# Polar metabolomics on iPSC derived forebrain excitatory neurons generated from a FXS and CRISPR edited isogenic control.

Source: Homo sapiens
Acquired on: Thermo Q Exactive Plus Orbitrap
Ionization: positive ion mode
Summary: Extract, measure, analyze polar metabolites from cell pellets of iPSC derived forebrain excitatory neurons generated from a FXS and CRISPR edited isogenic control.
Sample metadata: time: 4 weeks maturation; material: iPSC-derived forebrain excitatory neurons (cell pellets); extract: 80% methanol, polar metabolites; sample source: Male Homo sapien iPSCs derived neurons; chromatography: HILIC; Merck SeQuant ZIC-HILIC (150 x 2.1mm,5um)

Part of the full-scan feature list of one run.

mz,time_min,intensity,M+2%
276.144,5.02,9.8e4,-
106.053,5.02,9.2e4,-
204.102,5.02,8.7e4,-
763.602,5.02,8.3e4,-
218.103,5.02,6.2e4,-
245.059,5.02,5.6e4,-
120.094,5.04,2.3e5,-
98.060,5.04,1.6e5,-
228.232,5.04,1.4e5,-
232.040,5.04,1.2e5,-
703.573,5.04,8.6e4,-
584.172,5.04,8.1e4,-
163.133,5.04,5.9e4,-
787.604,5.04,4.7e4,-
193.095,5.07,2.3e5,-
182.085,5.07,2.3e5,-
397.111,5.07,1.9e5,-
120.070,5.07,1.8e5,-
120.066,5.07,1.5e5,-
145.097,5.07,1.2e5,-
215.094,5.07,7.2e4,-
423.182,5.07,6.1e4,-
283.165,5.07,4.8e4,-
132.089,5.07,4.7e4,-
421.138,5.09,1.9e5,-
214.099,5.09,1.5e5,-
212.104,5.09,1.4e5,-
154.053,5.09,1.4e5,-
212.105,5.09,1.2e5,-
229.155,5.09,1.1e5,-
170.065,5.09,8.1e4,-
391.094,5.09,7.7e4,-
105.074,5.09,6.4e4,-
201.160,5.09,5.7e4,-
140.107,5.09,4.9e4,-
388.342,5.09,4.8e4,-
164.107,5.09,4.3e4,-
252.048,5.11,1.4e5,-
230.046,5.11,1.1e5,-
253.121,5.11,7.6e4,-
131.082,5.11,5.8e4,-
299.135,5.11,4.6e4,-
330.059,5.14,3.5e5,-
294.154,5.14,1.8e5,-
118.090,5.14,8.0e4,-
151.087,5.14,7.9e4,-
206.117,5.14,7.2e4,-
195.113,5.14,4.8e4,-
151.061,5.14,4.6e4,-
176.107,5.14,4.1e4,-
254.139,5.14,3.2e4,-
139.098,5.16,2.8e5,-
216.066,5.16,1.1e5,-
123.067,5.16,9.5e4,-
112.112,5.16,6.3e4,-
180.113,5.16,5.3e4,-
133.076,5.16,5.0e4,-
156.981,5.16,4.9e4,-
123.081,5.16,4.4e4,-
405.199,5.19,1.2e5,-
250.043,5.21,8.9e4,-
232.118,5.21,7.4e4,-
162.103,5.21,5.6e4,-
175.002,5.21,5.5e4,-
125.038,5.21,5.0e4,-
96.056,5.21,4.5e4,-
71.061,5.21,4.4e4,-
184.181,5.21,4.2e4,-
192.088,5.21,3.9e4,-
135.080,5.21,3.9e4,-
104.104,5.23,7.2e4,-
212.033,5.23,6.5e4,-
154.123,5.23,6.4e4,-
245.136,5.23,4.7e4,-
182.048,5.23,4.2e4,-
156.138,5.23,4.0e4,-
101.116,5.23,3.3e4,-
421.173,5.23,3.3e4,-
128.954,5.26,3.7e5,-
183.088,5.26,3.7e4,-
166.975,5.26,3.4e4,-
146.980,5.28,4.3e5,-
284.206,5.28,3.0e5,-
156.991,5.28,2.7e5,-
232.154,5.28,2.5e5,-
200.092,5.28,2.4e5,-
97.992,5.28,1.5e5,-
203.121,5.28,1.2e5,-
118.082,5.28,1.1e5,-
164.067,5.28,1.1e5,-
114.055,5.28,1.1e5,-
158.986,5.28,8.1e4,-
157.988,5.28,6.1e4,-
102.067,5.28,5.9e4,-
185.128,5.28,5.6e4,-
142.098,5.28,4.9e4,-
83.086,5.28,4.6e4,-
157.170,5.28,4.5e4,-
206.154,5.28,4.0e4,-
238.180,5.28,4.0e4,-
124.041,5.28,3.4e4,-
117.139,5.31,4.6e5,-
112.051,5.31,2.4e5,-
217.154,5.31,5.2e4,-
104.037,5.31,3.5e4,-
217.097,5.33,3.3e5,-
112.040,5.33,4.8e4,-
416.373,5.33,4.3e4,-
178.072,5.33,3.5e4,-
128.082,5.36,1.3e5,-
262.165,5.36,1.3e5,-
99.067,5.36,6.5e4,-
205.108,5.36,4.7e4,-
116.082,5.36,4.1e4,-
262.144,5.36,3.7e4,-
178.086,5.38,1.3e5,-
177.077,5.38,5.4e4,-
217.118,5.38,4.4e4,-
171.092,5.38,4.4e4,-
207.017,5.38,4.1e4,-
164.930,5.38,3.7e4,-
169.076,5.40,2.5e5,-
228.098,5.40,1.4e5,-
130.050,5.40,1.3e5,-
176.066,5.40,1.2e5,-
319.054,5.40,1.2e5,-
118.090,5.40,1.1e5,-
118.083,5.40,1.0e5,-
97.040,5.40,8.3e4,-
84.056,5.40,7.1e4,-
216.123,5.40,6.2e4,-
150.091,5.40,6.0e4,-
222.149,5.40,5.9e4,-
204.088,5.40,5.0e4,-
165.139,5.40,4.6e4,-
218.102,5.40,4.6e4,-
128.090,5.40,4.1e4,-
174.076,5.43,2.9e5,-
107.967,5.43,1.7e5,-
118.091,5.43,1.1e5,-
209.092,5.43,8.1e4,-
113.091,5.43,7.6e4,-
193.108,5.43,7.2e4,-
404.032,5.43,6.3e4,-
178.109,5.43,5.3e4,-
227.103,5.43,4.2e4,-
132.097,5.45,1.2e5,-
91.095,5.45,6.4e4,-
129.055,5.45,6.2e4,-
167.118,5.45,6.1e4,-
192.065,5.45,6.1e4,-
134.118,5.45,5.7e4,-
169.108,5.45,5.6e4,-
84.045,5.45,5.1e4,-
221.092,5.48,9.7e4,-
370.233,5.48,9.5e4,-
173.128,5.48,9.3e4,-
123.092,5.48,6.3e4,-
368.047,5.50,1.0e5,-
160.097,5.50,9.0e4,-
494.157,5.50,8.7e4,-
428.275,5.50,8.1e4,-
199.079,5.50,7.9e4,-
118.083,5.50,7.7e4,-
521.169,5.52,2.5e5,-
472.175,5.52,2.4e5,-
109.076,5.52,2.3e5,-
125.107,5.52,2.1e5,-
302.114,5.52,1.5e5,-
543.150,5.52,1.2e5,-
137.071,5.52,1.1e5,-
139.988,5.52,1.0e5,-
110.067,5.55,1.6e5,-
82.051,5.55,1.1e5,-
138.066,5.57,4.7e5,-
154.097,5.57,3.5e5,-
168.077,5.57,2.5e5,-
710.273,5.57,2.3e5,-
82.052,5.57,2.1e5,-
148.097,5.57,1.9e5,-
139.123,5.57,1.8e5,-
236.043,5.57,1.5e5,-
152.085,5.57,1.3e5,-
198.066,5.60,4.6e5,-
125.071,5.60,2.7e5,-
409.211,5.60,2.6e5,-
129.139,5.60,2.6e5,-
110.076,5.60,1.8e5,-
101.108,5.60,1.7e5,-
157.133,5.60,1.1e5,-
145.133,5.62,2.4e5,-
174.128,5.62,1.6e5,-
186.124,5.62,1.2e5,-
534.123,5.64,4.0e5,-
153.089,5.64,1.8e5,-
168.150,5.64,1.1e5,-
342.169,5.67,2.4e5,-
99.091,5.67,2.0e5,-
119.085,5.67,1.3e5,-
312.195,5.69,2.1e5,-
297.159,5.71,4.2e5,-
716.305,5.71,4.2e5,-
239.075,5.71,3.6e5,-
85.029,5.71,2.9e5,-
115.076,5.71,2.6e5,-
170.096,5.71,1.1e5,-
239.130,5.74,4.0e5,-
111.069,5.74,3.8e5,-
976.385,5.74,2.6e5,-
237.091,5.74,1.6e5,-
953.400,5.76,2.8e5,-
734.568,5.76,2.7e5,-
216.087,5.76,2.3e5,-
771.223,5.76,1.8e5,-
535.120,5.79,4.3e5,-
79.042,5.79,3.4e5,-
132.093,5.79,1.6e5,-
734.776,5.79,1.3e5,-
132.086,5.79,1.2e5,-
406.167,5.79,1.2e5,-
132.054,5.79,1.1e5,-
132.116,5.79,1.1e5,-
99.091,5.81,2.4e5,-
607.238,5.81,1.3e5,-
80.050,5.83,4.1e5,-
173.128,5.83,3.9e5,-
515.160,5.83,3.0e5,-
87.094,5.83,2.3e5,-
133.134,5.83,1.8e5,-
501.181,5.86,4.0e5,-
222.116,5.86,3.2e5,-
152.037,5.86,1.8e5,-
70.066,5.86,1.6e5,-
91.029,5.86,1.6e5,-
370.233,5.86,1.2e5,-
239.069,5.88,4.6e5,-
753.250,5.88,4.1e5,-
87.094,5.88,2.4e5,-
327.206,5.88,2.3e5,-
132.088,5.88,2.0e5,-
499.169,5.88,1.3e5,-
81.920,5.88,1.2e5,-
762.598,5.88,8.4e4,-
99.092,5.90,1.3e5,-
121.076,5.90,1.1e5,-
163.112,5.90,1.0e5,-
158.118,5.90,9.5e4,-
190.107,5.93,4.3e5,-
388.156,5.93,3.1e5,-
302.114,5.93,2.6e5,-
155.118,5.93,2.3e5,-
236.083,5.93,2.1e5,-
235.075,5.93,1.8e5,-
760.584,5.93,1.5e5,-
145.097,5.93,1.5e5,-
120.066,5.93,1.3e5,-
174.112,5.93,1.1e5,-
170.117,5.93,8.0e4,-
126.055,5.93,7.9e4,-
759.266,5.95,4.3e5,-
248.149,5.95,4.1e5,-
710.274,5.95,2.9e5,-
141.066,5.95,2.0e5,-
781.248,5.95,1.7e5,-
154.053,5.95,1.3e5,-
164.092,5.95,1.3e5,-
223.075,5.95,9.8e4,-
169.097,5.95,9.4e4,-
143.073,5.95,8.6e4,-
137.107,5.95,8.4e4,-
167.118,5.95,7.0e4,-
108.068,5.95,5.4e4,-
132.081,5.98,3.7e5,-
521.169,5.98,3.0e5,-
190.051,5.98,2.7e5,-
102.055,5.98,2.4e5,-
206.025,5.98,2.0e5,-
134.118,5.98,1.8e5,-
153.102,5.98,1.3e5,-
122.096,5.98,1.3e5,-
160.076,5.98,1.0e5,-
543.150,5.98,1.0e5,-
157.133,5.98,8.1e4,-
240.142,5.98,7.9e4,-
167.093,5.98,7.7e4,-
678.192,5.98,7.4e4,-
151.058,5.98,7.2e4,-
192.138,5.98,6.9e4,-
212.139,5.98,5.5e4,-
283.165,5.98,5.2e4,-
280.139,6.00,2.3e5,-
170.060,6.00,1.7e5,-
189.087,6.00,1.6e5,-
212.084,6.00,1.4e5,-
87.027,6.00,1.3e5,-
118.082,6.00,1.3e5,-
189.067,6.00,9.7e4,-
105.074,6.00,8.9e4,-
98.097,6.00,8.5e4,-
210.133,6.00,7.6e4,-
100.040,6.00,6.3e4,-
165.139,6.00,5.8e4,-
153.066,6.00,5.7e4,-
428.149,6.00,4.6e4,-
326.279,6.00,4.1e4,-
144.081,6.02,4.4e5,-
182.085,6.02,2.1e5,-
227.079,6.02,1.7e5,-
494.157,6.02,1.6e5,-
87.056,6.02,9.7e4,-
84.045,6.02,8.5e4,-
114.128,6.02,6.9e4,-
291.070,6.02,6.6e4,-
428.275,6.02,5.8e4,-
117.057,6.02,4.8e4,-
132.056,6.02,4.8e4,-
221.092,6.02,4.7e4,-
214.108,6.02,4.2e4,-
249.061,6.05,3.2e5,-
110.060,6.05,7.9e4,-
186.076,6.05,7.7e4,-
195.113,6.05,5.1e4,-
159.149,6.05,4.1e4,-
177.139,6.05,4.0e4,-
166.134,6.05,3.5e4,-
144.065,6.07,2.2e5,-
129.066,6.07,1.3e5,-
166.107,6.07,1.2e5,-
155.054,6.07,1.1e5,-
201.087,6.07,6.9e4,-
112.076,6.07,4.9e4,-
184.108,6.07,4.1e4,-
121.040,6.10,4.5e5,-
118.082,6.10,1.1e5,-
175.087,6.10,1.0e5,-
261.121,6.10,7.9e4,-
279.093,6.10,5.9e4,-
140.107,6.10,5.2e4,-
229.097,6.10,5.0e4,-
206.128,6.10,4.5e4,-
234.149,6.10,4.3e4,-
112.112,6.10,4.2e4,-
98.080,6.10,3.9e4,-
245.149,6.10,3.8e4,-
169.076,6.12,3.4e5,-
440.094,6.12,3.2e5,-
183.092,6.12,2.8e5,-
86.061,6.12,2.7e5,-
157.076,6.12,2.2e5,-
85.077,6.12,1.7e5,-
163.098,6.12,1.5e5,-
216.066,6.12,1.3e5,-
168.149,6.12,1.3e5,-
117.103,6.12,1.3e5,-
126.103,6.12,9.7e4,-
145.076,6.12,8.7e4,-
175.098,6.12,8.7e4,-
140.047,6.12,8.5e4,-
88.113,6.12,7.6e4,-
203.081,6.12,6.5e4,-
89.071,6.12,6.4e4,-
96.064,6.12,5.9e4,-
222.098,6.12,5.3e4,-
198.149,6.12,4.9e4,-
149.071,6.12,4.9e4,-
196.133,6.12,4.1e4,-
206.154,6.12,3.7e4,-
462.076,6.14,1.5e5,-
192.024,6.14,1.0e5,-
244.079,6.14,8.8e4,-
135.092,6.14,8.7e4,-
115.050,6.14,6.9e4,-
139.988,6.14,5.8e4,-
152.107,6.14,4.2e4,-
163.075,6.14,4.1e4,-
155.081,6.17,7.4e4,-
97.040,6.17,6.1e4,-
129.055,6.17,4.6e4,-
116.090,6.17,4.2e4,-
71.061,6.17,3.7e4,-
138.055,6.19,1.3e5,-
173.071,6.19,1.1e5,-
122.081,6.19,8.6e4,-
185.071,6.19,5.7e4,-
113.091,6.19,4.8e4,-
104.104,6.19,4.4e4,-
104.037,6.19,3.7e4,-
266.074,6.22,1.4e5,-
234.185,6.22,7.1e4,-
99.067,6.22,5.2e4,-
477.162,6.22,5.0e4,-
105.066,6.22,3.7e4,-
112.051,6.24,3.0e5,-
176.092,6.24,1.0e5,-
244.092,6.24,8.0e4,-
133.076,6.24,7.4e4,-
520.508,6.24,4.5e4,-
196.108,6.24,3.4e4,-
111.056,6.26,3.8e5,-
277.199,6.26,1.9e5,-
